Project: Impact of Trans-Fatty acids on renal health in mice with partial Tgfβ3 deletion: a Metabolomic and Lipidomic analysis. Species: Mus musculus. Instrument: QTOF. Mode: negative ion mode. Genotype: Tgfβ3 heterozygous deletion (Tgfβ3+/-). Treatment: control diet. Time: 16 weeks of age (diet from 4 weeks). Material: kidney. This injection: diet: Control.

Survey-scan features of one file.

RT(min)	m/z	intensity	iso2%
0.62	102.949	3.8e4	-
0.62	146.939	3.3e4	-
0.62	158.979	1.7e4	15
0.62	58.959	1.3e4	-
0.62	114.989	1.3e4	-
0.62	307.856	1.0e4	-
0.62	336.860	8.2e3	-
0.62	173.871	8.2e3	-
0.62	304.910	8.1e3	-
0.62	101.950	8.0e3	-
0.62	217.861	7.7e3	-
0.62	352.855	6.7e3	-
0.62	129.881	5.5e3	-
0.62	147.965	4.7e3	-
0.62	92.920	4.4e3	-
0.62	218.869	4.3e3	-
0.62	100.953	3.7e3	-
0.62	174.878	3.6e3	-
0.63	190.929	2.3e4	-
0.63	532.021	9.3e3	24
0.63	145.936	7.0e3	-
0.63	459.003	5.1e3	-
0.63	606.039	4.6e3	-
0.63	189.932	3.6e3	-
0.65	235.926	8.7e3	-
0.65	102.933	7.2e3	-
0.65	394.891	6.9e3	-
0.65	221.947	4.1e3	-
0.65	258.916	3.7e3	-
0.67	112.986	1.9e5	-
0.67	248.960	6.0e4	-
0.67	316.948	3.1e4	-
0.67	173.104	4.1e3	-
0.67	131.083	3.9e3	-
0.68	88.040	8.3e3	-
0.68	145.098	4.2e3	-
0.70	134.048	2.7e5	-
0.70	168.028	7.6e4	-
0.70	181.072	6.0e4	-
0.70	396.127	4.6e4	10
0.70	184.002	1.7e4	-
0.70	145.062	1.1e4	-
0.70	154.062	1.1e4	-
0.70	315.024	9.5e3	-
0.70	309.096	7.3e3	-
0.70	180.066	6.5e3	-
0.70	100.041	5.5e3	-
0.70	378.081	4.0e3	-
0.72	146.046	7.2e4	-
0.72	102.056	5.0e4	-
0.72	243.063	4.9e4	-
0.72	302.066	1.7e4	-
0.72	142.998	1.3e4	-
0.72	179.056	1.0e4	-
0.72	282.085	9.9e3	-
0.72	110.025	9.5e3	-
0.72	95.934	9.0e3	-
0.72	325.033	8.3e3	-
0.72	390.955	8.3e3	-
0.72	414.070	7.1e3	-
0.72	389.052	5.8e3	-
0.72	304.063	5.6e3	-
0.72	92.026	4.9e3	-
0.72	356.100	4.7e3	-
0.72	430.046	4.2e3	-
0.73	124.008	1.1e6	4
0.73	267.074	2.1e5	1
0.73	271.004	6.8e4	9
0.73	135.031	6.1e4	3
0.73	193.036	4.8e4	-
0.73	128.035	4.2e4	-
0.73	151.026	4.2e4	3
0.73	139.984	2.9e4	-
0.73	181.966	2.8e4	-
0.73	286.978	2.7e4	15
0.73	214.049	2.6e4	-
0.73	108.020	1.5e4	-
0.73	113.025	1.4e4	-
0.73	183.963	1.3e4	-
0.73	382.104	1.3e4	-
0.73	132.030	1.3e4	-
0.73	92.928	1.2e4	-
0.73	111.020	1.2e4	-
0.73	167.021	1.2e4	-
0.73	340.033	1.1e4	-
0.73	94.925	8.7e3	-
0.73	250.994	6.4e3	-
0.73	106.981	5.8e3	-
0.73	377.086	5.8e3	-
0.73	140.012	5.7e3	-
0.73	249.022	5.6e3	-
0.73	175.024	5.3e3	-
0.73	133.015	5.2e3	-
0.73	433.977	5.0e3	-
0.73	281.036	4.5e3	-
0.73	336.061	4.3e3	-
0.73	356.007	3.6e3	-
0.75	160.843	9.4e5	-
0.75	162.840	8.4e5	-
0.75	197.809	5.9e5	-
0.75	195.812	4.8e5	-
0.75	199.806	2.9e5	-
0.75	164.836	2.7e5	-
0.75	201.802	5.6e4	-
0.75	158.847	4.5e4	-
0.75	218.104	3.0e4	-
0.75	166.833	2.4e4	-
0.75	193.815	2.3e4	-
0.75	163.839	1.7e4	-
0.75	161.842	1.7e4	-
0.75	198.808	1.1e4	-
0.75	196.811	8.9e3	-
0.75	146.082	6.4e3	-
0.75	507.069	6.2e3	-
0.75	485.087	5.8e3	-
0.75	200.805	5.4e3	-
0.75	245.012	5.2e3	-
0.75	165.837	4.8e3	-
0.75	418.028	4.6e3	-
0.75	203.799	4.3e3	-
0.75	115.004	4.0e3	-
0.75	253.052	3.6e3	-
0.75	523.042	3.6e3	-
0.77	360.072	9.9e4	3
0.77	337.045	5.7e4	3
0.77	381.111	4.0e4	-
0.77	332.019	5.7e3	-
0.77	420.033	4.1e3	-
0.78	242.081	2.2e5	2
0.78	125.873	1.5e5	65
0.78	152.996	2.0e4	-
0.78	292.073	1.9e4	34
0.78	168.043	1.7e4	-
0.78	185.875	1.6e4	66
0.78	129.867	1.6e4	-
0.78	141.868	1.0e4	-
0.78	123.878	9.7e3	-
0.78	245.043	7.7e3	-
0.78	650.139	6.3e3	40
0.78	177.845	5.6e3	-
0.78	179.842	5.5e3	-
0.78	187.007	4.6e3	-
0.78	347.993	3.8e3	-
0.78	149.899	3.7e3	-
0.80	185.022	1.5e5	-
0.80	110.986	7.4e4	-
0.80	78.959	2.1e4	-
0.80	442.125	1.5e4	-
0.80	200.881	1.5e4	-
0.80	273.910	1.4e4	-
0.80	199.038	1.0e4	-
0.80	346.128	9.4e3	-
0.80	309.887	9.3e3	-
0.80	143.865	7.3e3	-
0.80	311.884	5.9e3	-
0.80	202.878	4.9e3	-
0.80	275.908	4.8e3	-
0.80	660.168	4.8e3	-
0.82	273.039	1.8e5	2
0.82	955.972	1.8e4	36
0.82	187.041	7.3e3	-
0.82	241.012	6.5e3	-
0.82	530.141	5.2e3	-
0.82	233.861	5.1e3	-
0.82	115.021	4.7e3	-
0.82	219.846	4.7e3	-
0.82	363.926	4.6e3	71
0.82	171.006	4.6e3	-
0.82	157.845	4.5e3	-
0.82	235.858	4.4e3	-
0.83	412.169	9.1e3	-
0.83	178.921	4.2e3	-
0.85	302.101	3.8e4	3
0.85	89.025	2.0e4	-
0.85	376.191	8.3e3	-
0.85	277.123	5.4e3	-
0.85	130.993	3.7e3	-
0.87	409.109	5.2e3	-
0.87	317.082	4.9e3	-
0.87	514.284	3.9e3	-
0.88	213.056	9.7e3	-
0.88	230.986	5.0e3	-
0.88	93.035	4.1e3	-
0.90	126.996	6.4e4	30
0.90	121.029	6.5e3	-
0.90	251.096	4.5e3	-
0.92	262.972	4.4e3	-
0.93	112.986	1.1e4	-
1.00	383.983	1.9e4	-
1.00	294.994	3.8e3	-
1.02	92.994	5.1e3	-
1.03	558.119	3.6e3	-
1.05	329.030	8.6e3	-
1.05	293.178	7.9e3	-
1.05	458.003	6.7e3	-
1.05	384.984	5.5e3	-
1.07	255.011	6.9e3	-
1.07	252.998	3.6e3	-
1.08	365.164	7.2e3	-
1.08	180.988	5.2e3	-
1.08	338.984	4.7e3	-
1.08	532.022	3.8e3	-
1.10	136.984	1.1e4	-
1.10	180.974	1.0e4	-
1.10	269.123	4.7e3	-
1.15	289.087	7.7e3	-
1.37	417.229	1.1e4	-
1.43	265.149	1.8e5	4
1.45	96.961	3.2e4	-
1.52	297.153	3.1e4	5
1.62	309.175	6.5e4	-
1.62	265.154	1.4e4	4
1.65	295.228	6.9e3	-
1.65	255.233	3.6e3	-
1.67	666.060	2.1e4	13
1.70	353.201	3.9e4	7
1.72	277.185	3.8e3	-
1.75	397.227	2.2e4	8
1.78	311.169	1.1e5	5
1.78	441.253	9.2e3	8
1.80	297.244	7.5e3	-
1.80	485.280	4.7e3	-
1.97	293.180	7.1e4	5
2.02	421.227	7.1e3	-
2.07	555.273	6.1e3	8
2.07	450.263	4.0e3	-
2.10	507.274	3.8e3	-
2.13	325.185	1.4e5	5
2.27	337.206	2.2e4	-
2.30	524.279	5.9e4	6
2.35	500.279	1.0e5	4
2.35	476.279	1.4e4	5
2.35	303.233	6.1e3	-
2.35	544.268	4.2e3	-
2.37	568.266	5.7e3	-
2.38	612.332	5.1e4	8
2.38	552.310	7.2e3	10
2.40	452.279	6.6e3	-
2.42	381.232	1.3e4	-
2.43	588.331	4.0e4	-
2.43	528.310	6.5e3	9
2.45	564.331	3.7e4	6
2.45	504.310	5.9e3	9
2.50	425.258	6.0e3	9
2.55	339.200	7.9e4	5
2.55	483.273	7.4e3	11
2.63	452.279	5.0e4	4
2.63	736.138	9.3e3	-
2.65	255.233	4.3e3	-
2.72	478.294	7.0e3	-
2.75	540.332	1.2e5	5
2.75	480.310	2.1e4	5
2.78	608.319	4.6e3	-
2.82	460.283	4.2e3	-
2.83	321.211	7.7e3	-
2.83	590.346	4.2e3	-
2.97	478.294	5.0e4	-
3.03	685.401	5.2e3	-
3.08	496.268	5.1e3	-
3.10	566.347	1.9e4	8
3.20	436.284	1.9e4	-
3.27	423.252	4.0e3	-
3.45	599.320	1.5e4	9
3.50	480.310	1.4e4	5
3.57	462.300	1.5e4	-
3.57	526.352	5.2e3	-
3.80	327.234	5.0e4	3
3.82	283.264	5.9e3	-
3.83	480.311	9.6e4	4
3.83	548.297	4.7e3	-
3.88	303.233	5.0e4	3
3.88	480.182	3.6e3	-
3.90	279.233	7.2e3	-
4.05	568.363	5.2e4	7
4.08	508.341	7.2e3	6
4.37	419.257	4.6e3	-
4.40	255.233	7.0e3	-
4.40	391.209	6.7e3	-
4.40	417.208	5.0e3	-
4.42	432.182	4.7e3	-
4.42	446.161	3.8e3	-
4.48	524.300	2.5e4	6
4.65	464.315	1.0e4	8
4.65	329.249	5.2e3	-
4.75	206.988	3.6e3	-
4.93	281.249	5.4e3	-
4.98	502.224	1.0e4	6
4.98	492.195	3.8e3	40
5.25	206.988	3.7e3	-
5.50	224.965	3.7e3	-
5.58	465.305	8.6e4	8
5.58	533.292	4.6e3	-
5.62	206.988	3.5e3	-
6.25	460.213	3.8e3	-
6.27	283.264	7.3e3	-
6.27	419.240	4.6e3	-
6.27	445.239	4.0e3	-
7.32	355.029	1.0e4	-
7.65	254.937	3.6e3	-
8.02	373.954	8.1e3	-
8.07	281.010	7.5e3	-
8.30	328.956	3.6e3	-
9.09	375.951	4.0e3	-
9.39	930.940	6.1e3	-
9.39	93.909	3.7e3	-
9.40	162.983	8.1e3	-
9.42	547.323	5.8e4	6
9.42	566.247	3.5e4	35
9.42	521.323	2.6e4	6
9.42	994.936	1.6e4	6
9.42	130.966	8.2e3	-
9.42	519.327	6.6e3	-
9.42	533.343	6.5e3	-
9.42	514.276	3.8e3	23
9.44	91.912	8.4e3	-
9.44	102.949	6.4e3	-
9.44	887.671	5.9e3	20
9.44	146.939	5.7e3	-
9.44	576.276	5.7e3	13
9.44	485.273	5.3e3	-
9.44	190.929	4.5e3	-
9.44	486.277	4.2e3	-
9.45	556.218	2.6e4	66
9.45	206.973	1.0e4	-
9.45	134.988	5.2e3	-
9.47	178.978	5.2e3	-
9.49	145.931	5.1e3	-
9.50	174.956	1.6e4	-
9.62	99.926	1.4e4	-
9.72	116.929	9.5e3	-
10.12	776.499	2.8e4	16
10.17	904.600	9.1e3	19
10.59	375.951	4.3e3	-
10.67	329.030	4.4e3	-
10.70	355.029	9.7e3	-
10.85	876.605	3.7e3	25
10.87	922.610	1.0e4	20
10.94	281.010	6.5e3	-
11.39	906.615	1.3e4	17
11.40	778.515	4.2e4	16
11.42	865.502	7.9e3	21
11.47	813.537	5.1e3	-
11.49	745.551	5.7e4	11
11.60	817.502	4.4e3	-
11.67	447.975	3.8e3	-
11.87	733.550	5.7e3	-
11.89	158.979	4.0e3	-
11.92	373.954	8.7e3	-
12.02	328.956	3.8e3	-
12.07	125.873	6.3e3	-
12.12	744.563	6.7e3	-
12.20	580.495	2.2e4	9
12.45	338.984	4.9e3	-
12.47	383.983	1.9e4	-
12.52	884.542	4.9e3	-
12.54	309.964	6.2e3	-
12.54	532.021	4.4e3	-
12.54	877.522	3.7e3	-
12.55	760.492	1.7e4	-
12.55	687.545	1.6e4	11
12.55	892.489	6.0e3	-
12.55	799.532	4.8e3	-
12.57	747.569	5.6e5	8
12.57	883.540	1.1e4	-
12.59	815.554	3.8e4	12
12.59	951.526	3.8e3	23
12.59	867.518	3.7e3	-
12.60	893.493	5.0e3	-
12.60	878.515	4.1e3	-
12.65	712.492	6.7e3	-
12.65	458.003	6.3e3	-
12.70	736.492	3.3e4	13
12.77	294.994	3.6e3	-
12.79	819.515	4.8e3	-
12.80	384.984	5.6e3	-
12.99	750.530	9.4e3	-
13.02	848.544	7.9e3	-
13.09	881.519	4.9e4	-
13.12	824.544	1.0e4	-
13.15	833.518	1.2e4	-
13.19	786.508	3.0e4	15
13.19	825.548	5.1e3	-
13.22	925.504	4.1e3	-
13.25	857.519	5.8e4	13
13.25	688.492	4.4e3	18
13.29	800.544	9.5e3	-
13.29	769.502	4.7e3	-
13.30	898.560	5.2e3	21
13.32	738.508	9.6e3	-
13.34	801.547	4.9e3	-
13.35	874.560	3.0e4	-
13.35	764.516	5.3e3	-
13.37	750.582	7.3e3	-
13.39	808.550	1.9e4	19
13.40	875.563	1.6e4	11
13.44	582.512	9.3e4	7
13.44	681.427	1.5e4	9
13.44	671.398	7.2e3	38
13.45	572.482	7.0e3	34
13.45	536.505	5.4e3	-
